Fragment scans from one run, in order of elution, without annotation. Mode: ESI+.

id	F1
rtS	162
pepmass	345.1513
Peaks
171.061 | 7
201.009 | 7
207.053 | 6
230.154 | 8
239.964 | 11
246.130 | 9
247.086 | 12
255.083 | 8
279.112 | 10
299.894 | 9
305.042 | 8
307.141 | 10
317.005 | 9
323.158 | 8
326.198 | 7
327.202 | 7
343.119 | 10
345.155 | 100

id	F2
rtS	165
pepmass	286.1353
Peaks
92.053 | 7
108.046 | 15
111.054 | 6
111.084 | 6
130.015 | 9
156.013 | 100
157.080 | 5
174.084 | 5
183.148 | 4
186.046 | 3
186.897 | 5
188.067 | 3
193.056 | 4
219.034 | 3
245.910 | 6
251.102 | 5
263.060 | 3
284.214 | 5

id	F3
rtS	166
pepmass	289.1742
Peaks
81.032 | 30
89.059 | 45
99.041 | 29
101.060 | 73
133.086 | 90
145.091 | 35
157.081 | 100
158.009 | 23
170.044 | 22
189.120 | 35
214.083 | 23
232.925 | 25
233.135 | 22
236.150 | 24
239.149 | 31
251.146 | 37
252.920 | 24
287.019 | 39

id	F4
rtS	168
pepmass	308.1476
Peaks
89.066 | 2
129.102 | 3
162.066 | 2
167.064 | 14
174.070 | 8
196.082 | 3
200.146 | 3
207.057 | 3
211.094 | 15
219.058 | 4
220.103 | 3
233.098 | 9
263.079 | 4
264.085 | 3
265.128 | 2
274.134 | 3
286.134 | 13
308.147 | 100

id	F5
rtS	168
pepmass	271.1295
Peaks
154.078 | 3
161.067 | 6
183.094 | 2
189.044 | 5
193.940 | 3
198.940 | 3
205.084 | 3
207.053 | 4
208.115 | 3
227.102 | 4
229.029 | 3
233.080 | 3
234.944 | 5
242.247 | 3
249.119 | 16
250.117 | 3
264.128 | 2
271.131 | 100

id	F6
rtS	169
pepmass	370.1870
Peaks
89.062 | 3
90.064 | 2
145.052 | 3
186.084 | 2
187.032 | 3
253.047 | 2
266.944 | 3
278.099 | 4
295.033 | 4
320.956 | 4
337.149 | 3
338.117 | 3
352.137 | 3
352.264 | 4
359.703 | 4
367.673 | 5
368.185 | 13
370.190 | 100

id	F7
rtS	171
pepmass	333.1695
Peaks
89.063 | 3
102.087 | 3
149.048 | 3
181.086 | 4
189.094 | 3
190.063 | 3
213.116 | 3
248.133 | 3
258.180 | 3
265.120 | 3
283.087 | 3
289.003 | 3
297.286 | 3
322.677 | 3
327.203 | 3
330.154 | 3
331.211 | 4
333.169 | 100

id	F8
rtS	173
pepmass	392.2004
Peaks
101.060 | 4
107.064 | 3
111.083 | 4
133.083 | 3
145.100 | 3
149.019 | 5
189.040 | 3
215.085 | 3
237.104 | 4
249.121 | 4
262.137 | 5
300.993 | 4
311.118 | 5
329.197 | 3
379.189 | 3
389.696 | 20
390.194 | 11
392.200 | 100

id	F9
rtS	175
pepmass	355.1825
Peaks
101.060 | 4
129.049 | 2
134.091 | 2
173.077 | 2
177.109 | 2
193.063 | 2
209.067 | 3
219.057 | 4
237.064 | 10
238.066 | 2
307.142 | 2
322.682 | 2
337.890 | 2
338.368 | 2
349.172 | 3
352.674 | 8
353.178 | 7
355.183 | 100

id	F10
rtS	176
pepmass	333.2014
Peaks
89.061 | 83
119.074 | 13
133.085 | 100
134.090 | 14
145.087 | 15
177.109 | 40
179.136 | 12
183.116 | 17
225.252 | 11
239.147 | 20
269.043 | 16
278.028 | 17
295.177 | 22
306.856 | 10
309.909 | 17
327.199 | 20
331.211 | 32
331.699 | 18

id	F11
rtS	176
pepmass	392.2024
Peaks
88.037 | 20
89.060 | 28
95.088 | 20
133.086 | 100
141.069 | 20
145.090 | 34
149.022 | 23
177.111 | 36
177.158 | 24
183.113 | 24
189.114 | 31
236.141 | 21
289.149 | 29
295.173 | 24
328.130 | 24
370.112 | 22
390.276 | 20
392.208 | 44

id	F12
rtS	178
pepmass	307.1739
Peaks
89.062 | 63
133.089 | 26
144.070 | 23
166.094 | 21
174.048 | 16
177.113 | 39
188.106 | 22
210.117 | 16
211.063 | 29
215.886 | 17
234.953 | 16
236.865 | 18
237.018 | 20
239.157 | 14
283.176 | 38
305.048 | 14
305.155 | 100
305.249 | 14

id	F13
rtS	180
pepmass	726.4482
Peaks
122.082 | 12
133.082 | 18
134.086 | 14
145.089 | 14
177.115 | 35
239.148 | 14
277.156 | 11
456.864 | 11
478.800 | 10
496.842 | 14
518.014 | 10
518.201 | 10
545.328 | 11
553.461 | 11
645.764 | 10
668.168 | 12
709.420 | 52
726.442 | 100

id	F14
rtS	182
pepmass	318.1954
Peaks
89.060 | 100
90.065 | 15
102.067 | 9
117.105 | 12
133.086 | 93
146.092 | 17
158.999 | 8
167.067 | 10
176.987 | 7
177.112 | 31
185.122 | 8
197.980 | 7
219.122 | 10
221.133 | 19
239.145 | 21
242.903 | 11
283.175 | 29
298.096 | 7

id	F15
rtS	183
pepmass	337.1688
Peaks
89.061 | 21
121.029 | 24
133.089 | 31
166.087 | 47
167.070 | 26
171.027 | 20
188.102 | 23
195.051 | 22
242.900 | 23
256.071 | 18
262.096 | 18
287.140 | 24
302.104 | 18
315.156 | 21
318.964 | 21
319.301 | 19
327.204 | 31
337.170 | 100

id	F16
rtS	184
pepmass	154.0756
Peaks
89.948 | 3
113.966 | 19
131.974 | 21
133.020 | 21
133.978 | 14
144.022 | 14
154.074 | 100

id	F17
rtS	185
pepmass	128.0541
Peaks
104.966 | 66
105.041 | 73
114.040 | 64
115.004 | 55
124.955 | 39
125.857 | 16
125.908 | 34
126.052 | 100

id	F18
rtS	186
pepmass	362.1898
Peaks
89.061 | 3
107.062 | 2
133.086 | 11
135.091 | 1
143.094 | 2
178.116 | 2
188.102 | 2
193.067 | 2
202.152 | 2
227.058 | 4
263.079 | 4
283.172 | 5
330.374 | 2
351.201 | 7
351.702 | 4
359.680 | 4
360.188 | 10
362.191 | 100

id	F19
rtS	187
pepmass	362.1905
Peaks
89.056 | 5
133.084 | 18
153.024 | 5
177.111 | 6
190.047 | 4
191.032 | 4
211.116 | 5
227.059 | 10
227.103 | 4
231.941 | 4
245.072 | 14
246.073 | 4
247.077 | 4
263.079 | 7
352.205 | 4
359.687 | 5
360.689 | 4
362.191 | 100

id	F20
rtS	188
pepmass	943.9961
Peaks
157.086 | 5
396.197 | 5
507.497 | 10
577.644 | 5
586.659 | 4
642.380 | 4
682.771 | 5
711.955 | 5
725.706 | 4
733.894 | 4
734.606 | 5
789.996 | 4
809.150 | 4
871.564 | 6
940.990 | 5
941.385 | 5
941.487 | 6
943.992 | 100

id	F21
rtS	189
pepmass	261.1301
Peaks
130.167 | 1
154.055 | 3
162.019 | 1
171.032 | 3
189.043 | 7
191.039 | 4
196.063 | 5
210.131 | 5
216.089 | 3
233.067 | 4
237.062 | 3
249.076 | 5
251.858 | 1
261.131 | 100

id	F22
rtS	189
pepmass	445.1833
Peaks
113.074 | 21
124.077 | 22
190.060 | 25
212.998 | 29
233.076 | 24
252.950 | 21
288.132 | 19
290.107 | 24
313.057 | 20
342.909 | 21
393.898 | 20
395.965 | 25
400.163 | 21
409.188 | 20
418.980 | 19
425.942 | 20
443.235 | 81
445.190 | 100

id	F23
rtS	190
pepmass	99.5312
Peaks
80.991 | 43
88.021 | 20
97.008 | 100
97.029 | 14

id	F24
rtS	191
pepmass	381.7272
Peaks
89.058 | 78
133.006 | 39
133.085 | 100
134.086 | 33
159.093 | 44
168.114 | 46
173.107 | 31
177.112 | 67
225.069 | 34
232.133 | 60
233.066 | 34
267.175 | 38
283.177 | 49
302.013 | 33
318.918 | 50
341.946 | 35
379.727 | 46
381.728 | 45

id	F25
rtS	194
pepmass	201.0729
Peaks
139.053 | 11
156.173 | 5
159.963 | 8
183.147 | 18
183.987 | 5
184.154 | 5
189.081 | 8
201.074 | 100

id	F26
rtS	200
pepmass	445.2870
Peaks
89.058 | 36
133.086 | 100
177.113 | 34
218.103 | 8
221.146 | 18
233.067 | 10
239.147 | 10
240.112 | 12
243.127 | 7
251.082 | 10
265.160 | 7
337.171 | 8
361.729 | 6
425.232 | 13
428.267 | 8
429.278 | 9
439.253 | 22
440.253 | 7

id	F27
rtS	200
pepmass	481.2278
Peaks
189.041 | 14
196.093 | 14
203.057 | 12
207.055 | 13
211.061 | 13
233.066 | 26
277.094 | 21
321.120 | 13
383.194 | 14
436.707 | 19
437.223 | 16
447.228 | 57
447.734 | 25
458.229 | 100
458.720 | 17
458.758 | 13
464.892 | 15
472.813 | 12

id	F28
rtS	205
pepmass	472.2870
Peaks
89.059 | 73
102.065 | 7
117.091 | 4
131.070 | 15
133.086 | 100
146.089 | 4
155.101 | 15
175.096 | 12
177.111 | 68
178.114 | 8
199.123 | 10
221.138 | 23
239.144 | 4
265.167 | 9
283.173 | 14
327.200 | 9
353.217 | 8
472.294 | 7

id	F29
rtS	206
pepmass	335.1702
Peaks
88.046 | 7
105.053 | 6
133.086 | 12
134.091 | 8
164.106 | 7
173.047 | 6
177.110 | 11
221.144 | 5
233.068 | 22
249.116 | 7
275.117 | 6
284.169 | 5
321.126 | 6
326.900 | 6
327.847 | 9
333.063 | 100
333.149 | 9
335.168 | 37

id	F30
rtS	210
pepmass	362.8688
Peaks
89.059 | 100
131.073 | 26
133.087 | 23
174.071 | 19
175.095 | 18
177.114 | 37
189.043 | 48
196.089 | 53
207.051 | 45
218.097 | 39
233.069 | 98
240.115 | 23
262.128 | 29
277.093 | 53
283.177 | 65
293.136 | 19
321.125 | 21
357.196 | 23

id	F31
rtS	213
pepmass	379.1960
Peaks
80.054 | 8
89.060 | 76
107.068 | 7
117.089 | 7
124.083 | 8
133.086 | 100
146.100 | 8
166.092 | 6
174.071 | 7
175.096 | 13
177.114 | 56
199.124 | 15
210.113 | 7
221.137 | 36
265.165 | 6
283.174 | 10
371.226 | 7
379.197 | 33

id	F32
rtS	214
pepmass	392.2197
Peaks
89.060 | 47
133.088 | 100
146.093 | 18
161.064 | 18
166.089 | 16
174.074 | 35
177.113 | 50
189.042 | 15
207.058 | 14
218.102 | 13
221.137 | 17
233.065 | 35
233.785 | 19
234.081 | 14
277.106 | 14
283.174 | 28
284.131 | 15
327.203 | 17

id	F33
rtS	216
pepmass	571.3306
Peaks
89.060 | 48
90.067 | 23
125.085 | 27
133.084 | 100
155.098 | 22
177.115 | 47
183.078 | 24
283.178 | 34
317.937 | 22
369.071 | 22
400.819 | 24
450.818 | 24
507.500 | 24
547.505 | 22
548.760 | 33
561.079 | 23
569.114 | 23
569.378 | 23

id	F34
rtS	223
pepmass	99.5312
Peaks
88.024 | 70
89.023 | 16
97.030 | 100

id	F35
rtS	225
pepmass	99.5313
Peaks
79.019 | 56
88.025 | 49
97.030 | 100

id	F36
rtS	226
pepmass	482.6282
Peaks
87.042 | 10
89.060 | 64
117.092 | 16
124.079 | 8
131.070 | 8
133.086 | 74
134.092 | 11
155.096 | 8
164.102 | 8
166.089 | 8
175.097 | 7
177.111 | 100
178.116 | 7
188.103 | 7
221.138 | 30
243.147 | 7
283.175 | 20
327.203 | 16

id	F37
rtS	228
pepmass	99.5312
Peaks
79.017 | 99
80.988 | 81
88.022 | 67
97.013 | 24
97.029 | 100

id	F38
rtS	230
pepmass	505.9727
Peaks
87.046 | 24
89.060 | 100
102.068 | 14
124.080 | 31
133.087 | 90
146.094 | 18
155.100 | 14
177.111 | 66
186.989 | 14
207.137 | 14
221.139 | 23
232.130 | 17
243.143 | 19
279.108 | 14
395.483 | 14
408.986 | 13
498.493 | 34
504.302 | 18

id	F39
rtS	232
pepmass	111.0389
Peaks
74.930 | 44
93.953 | 17
97.028 | 100

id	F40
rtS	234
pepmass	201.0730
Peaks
132.986 | 9
174.985 | 11
178.977 | 16
184.969 | 13
187.011 | 2
194.969 | 8
201.071 | 100

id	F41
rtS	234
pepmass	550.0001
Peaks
89.060 | 62
89.072 | 50
133.086 | 100
177.121 | 42
221.136 | 39
322.190 | 66
382.893 | 39
388.879 | 39
442.660 | 39
460.010 | 39
471.825 | 39
496.321 | 44
513.694 | 45
521.108 | 40
521.765 | 67
527.501 | 67
547.526 | 52
548.019 | 46

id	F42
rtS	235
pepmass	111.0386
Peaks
87.119 | 39
88.023 | 100
97.028 | 47
100.991 | 32

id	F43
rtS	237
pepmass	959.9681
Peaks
157.080 | 17
356.113 | 19
416.729 | 30
432.987 | 17
436.251 | 30
437.090 | 19
447.916 | 20
457.142 | 18
475.340 | 22
507.497 | 16
635.959 | 18
657.954 | 21
677.978 | 21
884.290 | 22
940.220 | 22
956.530 | 18
957.998 | 25
959.961 | 100

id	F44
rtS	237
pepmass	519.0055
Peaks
89.061 | 19
133.102 | 15
155.096 | 16
239.157 | 30
250.910 | 16
293.861 | 15
448.951 | 18
457.128 | 16
480.234 | 15
484.874 | 17
490.253 | 17
497.742 | 18
498.495 | 27
498.993 | 20
499.498 | 16
500.963 | 16
507.498 | 100
508.000 | 28

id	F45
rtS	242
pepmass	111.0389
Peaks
74.977 | 14
79.102 | 9
88.022 | 100
88.900 | 9
89.023 | 5
93.050 | 25
96.008 | 26

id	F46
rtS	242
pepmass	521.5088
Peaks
89.060 | 42
133.088 | 72
134.089 | 21
177.111 | 74
179.122 | 23
185.012 | 20
224.158 | 22
233.066 | 30
239.146 | 24
248.885 | 22
259.126 | 20
287.138 | 27
446.046 | 20
497.479 | 23
498.488 | 56
502.579 | 19
507.501 | 100
516.497 | 26

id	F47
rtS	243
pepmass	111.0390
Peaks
74.974 | 55
79.017 | 63
92.983 | 10
97.027 | 100

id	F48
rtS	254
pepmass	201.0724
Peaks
81.070 | 9
106.964 | 11
149.002 | 2
201.071 | 100

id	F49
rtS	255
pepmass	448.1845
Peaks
89.060 | 47
103.075 | 100
129.092 | 40
147.099 | 41
173.127 | 46
176.079 | 42
205.004 | 38
252.002 | 35
263.000 | 32
266.147 | 55
269.019 | 48
317.120 | 37
370.247 | 35
427.969 | 36
432.828 | 37
433.078 | 41
445.315 | 34
446.326 | 33

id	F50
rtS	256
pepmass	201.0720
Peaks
109.104 | 12
134.941 | 11
165.119 | 6
165.128 | 8
175.017 | 11
176.978 | 9
192.935 | 16
201.076 | 100

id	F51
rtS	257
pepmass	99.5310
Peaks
88.032 | 33
97.027 | 100

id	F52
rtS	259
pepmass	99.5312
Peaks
80.996 | 18
88.025 | 100
97.025 | 30

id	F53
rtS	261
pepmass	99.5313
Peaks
88.025 | 100
97.010 | 27

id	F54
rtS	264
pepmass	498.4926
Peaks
145.101 | 59
168.974 | 41
180.008 | 100
229.915 | 56
272.096 | 59
332.989 | 74
344.978 | 62
375.931 | 48
393.009 | 46
398.859 | 56
412.456 | 69
454.932 | 83
460.956 | 53
461.833 | 61
474.508 | 60
475.151 | 50
481.898 | 50
495.240 | 55

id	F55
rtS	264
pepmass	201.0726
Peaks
111.011 | 9
117.090 | 13
159.970 | 8
164.968 | 8
175.980 | 9
177.960 | 7
201.073 | 100

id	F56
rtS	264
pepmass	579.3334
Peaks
129.085 | 2
147.101 | 3
177.111 | 2
221.135 | 2
293.031 | 2
303.190 | 2
316.217 | 2
340.417 | 2
347.177 | 2
350.173 | 3
382.234 | 2
428.898 | 2
431.906 | 2
435.228 | 2
481.923 | 3
484.310 | 3
496.806 | 2
579.335 | 100

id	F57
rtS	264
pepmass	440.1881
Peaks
103.077 | 24
128.986 | 9
133.085 | 8
170.995 | 8
177.170 | 8
195.108 | 10
217.158 | 10
232.996 | 19
251.008 | 14
275.009 | 16
293.014 | 10
349.007 | 9
407.330 | 11
409.025 | 8
409.042 | 10
431.179 | 14
431.691 | 24
440.189 | 100

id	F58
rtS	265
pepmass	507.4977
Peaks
91.076 | 12
149.085 | 16
175.149 | 11
200.979 | 15
218.095 | 16
232.952 | 10
388.803 | 11
388.910 | 12
411.657 | 11
442.490 | 12
452.153 | 11
471.361 | 12
498.488 | 27
499.012 | 30
501.006 | 18
502.813 | 12
505.324 | 18
507.499 | 100

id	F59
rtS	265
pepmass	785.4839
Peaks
109.064 | 10
167.071 | 11
177.098 | 15
285.216 | 11
288.095 | 12
305.208 | 11
342.146 | 10
387.137 | 11
476.080 | 11
487.668 | 10
569.340 | 10
652.370 | 15
655.335 | 17
672.940 | 10
684.105 | 10
686.642 | 12
773.980 | 10
785.482 | 100

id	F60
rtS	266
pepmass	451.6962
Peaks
103.077 | 9
177.114 | 10
219.052 | 10
251.009 | 23
275.018 | 10
293.011 | 14
294.165 | 10
367.015 | 21
369.030 | 11
409.021 | 12
431.179 | 25
431.684 | 41
432.185 | 11
440.186 | 100
440.691 | 61
441.183 | 26
448.778 | 10
449.254 | 15

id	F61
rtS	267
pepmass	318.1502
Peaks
146.019 | 51
153.024 | 66
171.000 | 55
191.039 | 98
194.910 | 46
200.045 | 100
201.008 | 90
241.072 | 53
242.904 | 75
252.860 | 65
261.034 | 71
279.040 | 65
279.935 | 46
297.057 | 61
297.133 | 56
298.263 | 54
298.886 | 51
307.906 | 46

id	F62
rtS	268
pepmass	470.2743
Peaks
103.075 | 16
109.100 | 16
131.106 | 18
133.971 | 21
148.107 | 16
165.097 | 27
191.132 | 28
199.080 | 20
283.120 | 17
283.153 | 32
289.154 | 18
327.874 | 17
359.200 | 18
385.904 | 16
388.241 | 19
451.854 | 17
468.290 | 23
470.276 | 100

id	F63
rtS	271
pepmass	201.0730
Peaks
146.093 | 4
194.993 | 11
201.075 | 100

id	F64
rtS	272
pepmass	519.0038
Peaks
117.089 | 7
187.127 | 8
217.075 | 7
274.127 | 7
358.983 | 9
363.366 | 9
384.852 | 7
395.482 | 18
395.889 | 9
458.415 | 7
471.229 | 8
477.234 | 7
498.494 | 24
503.754 | 6
507.498 | 100
508.007 | 8
516.201 | 7
516.397 | 12

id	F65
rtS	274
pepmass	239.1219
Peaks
90.066 | 12
132.046 | 9
145.015 | 6
154.037 | 7
157.081 | 6
171.148 | 8
172.148 | 10
176.071 | 31
177.069 | 15
195.125 | 10
195.209 | 12
207.053 | 10
218.043 | 6
219.059 | 13
221.145 | 7
223.124 | 6
237.058 | 7
239.122 | 100

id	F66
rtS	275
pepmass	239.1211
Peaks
133.083 | 5
154.052 | 6
159.934 | 4
160.996 | 4
167.022 | 7
171.138 | 8
173.004 | 3
176.070 | 43
181.039 | 6
187.028 | 3
189.041 | 4
195.121 | 3
205.106 | 4
219.052 | 4
220.057 | 3
220.092 | 3
237.067 | 6
239.122 | 100

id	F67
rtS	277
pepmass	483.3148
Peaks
145.086 | 3
171.138 | 100
172.139 | 11
177.113 | 3
189.109 | 3
483.315 | 17

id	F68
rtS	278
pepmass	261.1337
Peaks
109.106 | 2
136.050 | 2
139.061 | 2
154.064 | 3
171.137 | 18
176.072 | 2
189.044 | 3
189.073 | 3
190.056 | 2
198.083 | 21
199.086 | 3
207.064 | 2
219.050 | 5
237.070 | 3
241.114 | 2
251.083 | 4
251.174 | 2
261.133 | 100

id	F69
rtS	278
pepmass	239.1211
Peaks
131.001 | 3
154.059 | 5
163.027 | 6
171.139 | 13
176.070 | 43
183.175 | 8
193.030 | 4
197.091 | 4
197.132 | 6
198.108 | 5
203.139 | 4
207.055 | 6
209.058 | 3
213.017 | 3
219.055 | 8
219.961 | 7
237.060 | 6
239.123 | 100

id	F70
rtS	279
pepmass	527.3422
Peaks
89.062 | 4
103.075 | 2
133.086 | 10
145.084 | 4
147.102 | 3
171.138 | 100
172.142 | 12
177.110 | 3
189.114 | 3
195.117 | 3
283.154 | 3
289.200 | 2
377.254 | 3
421.283 | 2
461.275 | 4
527.343 | 24

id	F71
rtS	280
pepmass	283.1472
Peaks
154.055 | 4
171.139 | 25
173.139 | 2
176.071 | 2
189.075 | 5
193.041 | 3
207.054 | 5
211.088 | 4
213.180 | 2
219.059 | 2
220.098 | 10
233.072 | 4
237.075 | 2
240.230 | 8
261.129 | 4
263.080 | 9
264.085 | 3
283.149 | 100

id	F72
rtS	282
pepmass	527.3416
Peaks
89.061 | 3
101.061 | 2
103.076 | 3
133.086 | 8
145.084 | 7
171.138 | 100
172.140 | 12
177.112 | 2
189.112 | 2
271.186 | 5
333.226 | 4
507.492 | 3
527.343 | 25

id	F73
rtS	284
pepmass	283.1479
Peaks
167.066 | 5
171.138 | 19
176.068 | 2
189.042 | 3
189.080 | 9
193.044 | 4
198.078 | 7
207.055 | 5
219.056 | 5
220.095 | 20
220.122 | 2
237.064 | 3
240.232 | 3
245.067 | 5
248.944 | 2
251.073 | 2
263.080 | 8
283.149 | 100

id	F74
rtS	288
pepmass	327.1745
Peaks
145.052 | 2
154.060 | 2
167.062 | 5
171.137 | 8
172.141 | 6
189.078 | 6
198.084 | 2
207.050 | 7
211.093 | 7
233.061 | 3
233.102 | 10
255.116 | 9
263.076 | 3
289.098 | 3
307.109 | 7
319.194 | 2
325.265 | 3
327.175 | 100

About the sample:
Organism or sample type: Homo sapiens
Acquired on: maXis
Study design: Skin swabs from healthy women were analysed by LC-MS/MS to study chemical changes on facial skin relevant to a beauty product. Samples come from several skin sites (A and B series, sites 01-03) across panelists and plates, with blanks and a reference personal care product.
Method: C18 reverse phase, ESI positive, maXis
Material: facial skin swab
Extract: ethanol-water 1:1
Clinical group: healthy
Data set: Shiseido skin samples
Accession: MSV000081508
